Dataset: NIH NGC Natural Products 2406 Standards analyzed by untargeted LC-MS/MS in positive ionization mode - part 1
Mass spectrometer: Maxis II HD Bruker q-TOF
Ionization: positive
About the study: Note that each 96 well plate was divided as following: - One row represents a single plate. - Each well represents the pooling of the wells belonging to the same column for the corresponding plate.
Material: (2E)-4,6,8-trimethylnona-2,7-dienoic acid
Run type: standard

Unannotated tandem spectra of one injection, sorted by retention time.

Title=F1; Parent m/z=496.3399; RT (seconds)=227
#mass | Intensity
86.0964 | 169
104.1078 | 272
125.0003 | 217
184.0748 | 1000
185.0774 | 26
313.2776 | 24
478.3367 | 60
496.3458 | 550
//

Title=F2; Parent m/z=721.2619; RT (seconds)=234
#mass | Intensity
137.0587 | 35
147.0423 | 141
153.0562 | 42
154.0596 | 34
167.0690 | 361
168.0705 | 41
213.0540 | 75
237.0515 | 42
241.0488 | 272
242.0571 | 274
243.0632 | 93
253.0477 | 281
254.0565 | 164
255.0642 | 133
269.0419 | 73
269.0762 | 39
285.0747 | 34
299.0907 | 792
300.0962 | 208
333.0729 | 36
375.0873 | 36
376.0952 | 41
377.1011 | 219
378.1032 | 41
379.1184 | 38
407.1116 | 177
408.1197 | 236
409.1202 | 55
421.1678 | 33
423.1824 | 72
435.1884 | 38
555.2015 | 35
567.1976 | 105
587.2322 | 167
703.2561 | 40
721.2670 | 1000
//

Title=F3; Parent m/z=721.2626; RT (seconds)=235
#mass | Intensity
137.0587 | 128
147.0468 | 146
153.0574 | 59
167.0702 | 635
213.0515 | 52
241.0499 | 297
242.0558 | 287
243.0699 | 144
253.0475 | 438
254.0540 | 179
255.0679 | 118
268.0446 | 57
268.0822 | 53
269.0411 | 136
285.0752 | 64
286.0817 | 108
299.0903 | 935
300.0959 | 204
337.1099 | 53
345.0738 | 63
362.0847 | 52
365.1092 | 73
377.1023 | 322
378.1106 | 104
379.1164 | 125
407.1123 | 221
408.0826 | 57
408.1248 | 224
409.1208 | 76
410.1262 | 87
423.1801 | 136
555.2039 | 99
567.2027 | 125
587.2266 | 72
611.2329 | 59
721.2691 | 1000
//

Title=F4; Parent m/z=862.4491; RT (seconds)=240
#mass | Intensity
133.0662 | 27
137.0592 | 33
145.0637 | 26
147.0429 | 29
161.0582 | 29
189.0537 | 50
193.1222 | 137
194.1251 | 21
231.1012 | 1000
232.1046 | 150
264.0831 | 23
293.0795 | 39
294.0869 | 23
321.1178 | 20
321.1521 | 26
334.1180 | 28
349.1440 | 579
350.1459 | 112
367.1514 | 26
405.2063 | 718
406.2084 | 133
407.2157 | 24
423.2167 | 51
443.1470 | 65
//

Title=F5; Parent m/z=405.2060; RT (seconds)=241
#mass | Intensity
107.0473 | 49
134.0371 | 62
161.0243 | 73
177.0717 | 48
178.0827 | 48
179.0842 | 74
195.0791 | 48
207.0790 | 82
211.0780 | 47
215.0709 | 142
221.0610 | 74
223.0712 | 55
225.0549 | 108
234.0709 | 47
235.0797 | 114
236.0773 | 65
237.0554 | 48
237.0911 | 50
263.0720 | 161
265.0940 | 55
266.0916 | 61
269.0350 | 47
278.0558 | 64
279.0634 | 135
293.0850 | 85
303.1034 | 56
307.0934 | 78
319.0952 | 53
322.1169 | 55
334.0900 | 164
335.0860 | 113
348.0982 | 48
349.1130 | 564
349.1454 | 1000
350.1111 | 145
350.1476 | 176
//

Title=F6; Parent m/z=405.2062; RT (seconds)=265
#mass | Intensity
123.0446 | 24
151.0765 | 22
168.0550 | 26
178.0815 | 67
179.0834 | 51
195.0837 | 23
202.0743 | 29
219.0797 | 38
222.0675 | 51
223.0749 | 59
235.0748 | 90
236.0718 | 24
237.0898 | 56
249.0959 | 24
251.0736 | 72
263.0692 | 66
264.0779 | 63
265.0469 | 29
265.0858 | 39
266.0910 | 52
279.0634 | 138
280.0694 | 31
280.1043 | 30
291.1060 | 28
293.0844 | 81
294.0839 | 63
305.1175 | 25
307.0923 | 27
319.0982 | 59
321.1476 | 40
333.1114 | 21
336.1322 | 30
337.1468 | 26
349.1433 | 1000
350.1431 | 94
405.2071 | 269
//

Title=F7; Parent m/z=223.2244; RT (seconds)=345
#mass | Intensity
79.0541 | 74
85.9449 | 115
91.0562 | 217
93.0682 | 277
94.0735 | 103
105.0745 | 161
106.0479 | 108
106.0723 | 53
107.0820 | 198
108.0892 | 191
109.1005 | 74
110.1100 | 172
121.0147 | 132
122.1041 | 384
123.1183 | 86
134.0870 | 156
136.1205 | 89
147.1177 | 119
150.1019 | 125
150.1353 | 1000
155.9647 | 126
172.9575 | 126
206.1998 | 176
//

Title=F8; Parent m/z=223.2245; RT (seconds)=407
#mass | Intensity
70.0720 | 131
77.0317 | 85
81.0690 | 170
91.0563 | 99
93.0646 | 99
95.0828 | 76
96.0871 | 300
105.0433 | 119
105.0711 | 94
107.0892 | 84
108.0839 | 99
121.1010 | 119
123.1184 | 74
143.9564 | 53
149.1333 | 340
150.1370 | 1000
151.1033 | 110
172.9631 | 78
186.9464 | 61
//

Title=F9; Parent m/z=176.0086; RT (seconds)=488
#mass | Intensity
76.9903 | 39
77.9871 | 90
78.0913 | 56
85.9855 | 57
86.0035 | 396
86.9933 | 151
94.9889 | 42
95.0106 | 974
95.9994 | 139
99.0088 | 29
99.0241 | 47
104.0154 | 1000
104.1130 | 59
105.0126 | 44
109.9982 | 112
116.0070 | 407
118.0037 | 28
118.9927 | 44
119.9188 | 42
125.0132 | 197
146.0072 | 150
147.0134 | 44
154.9690 | 29
//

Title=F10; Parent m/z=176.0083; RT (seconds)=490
#mass | Intensity
70.9785 | 34
77.9907 | 35
78.9927 | 60
86.0043 | 333
86.9915 | 130
88.0007 | 31
95.0101 | 1000
95.0641 | 33
96.0054 | 141
96.9906 | 59
97.0087 | 35
97.9981 | 24
103.9931 | 27
104.0150 | 311
106.9998 | 40
110.1291 | 24
116.0064 | 266
117.9852 | 62
120.9656 | 33
125.0133 | 162
134.9753 | 23
137.0039 | 35
//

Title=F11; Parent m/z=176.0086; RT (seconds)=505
#mass | Intensity
76.9992 | 274
85.8789 | 142
86.0036 | 706
86.9711 | 151
86.9878 | 87
95.0081 | 1000
96.0097 | 331
97.9920 | 70
103.9557 | 59
104.0139 | 522
107.0030 | 159
108.0098 | 96
109.0258 | 96
116.0012 | 179
118.0005 | 110
125.0112 | 296
126.0102 | 81
137.0078 | 175
146.0063 | 133
//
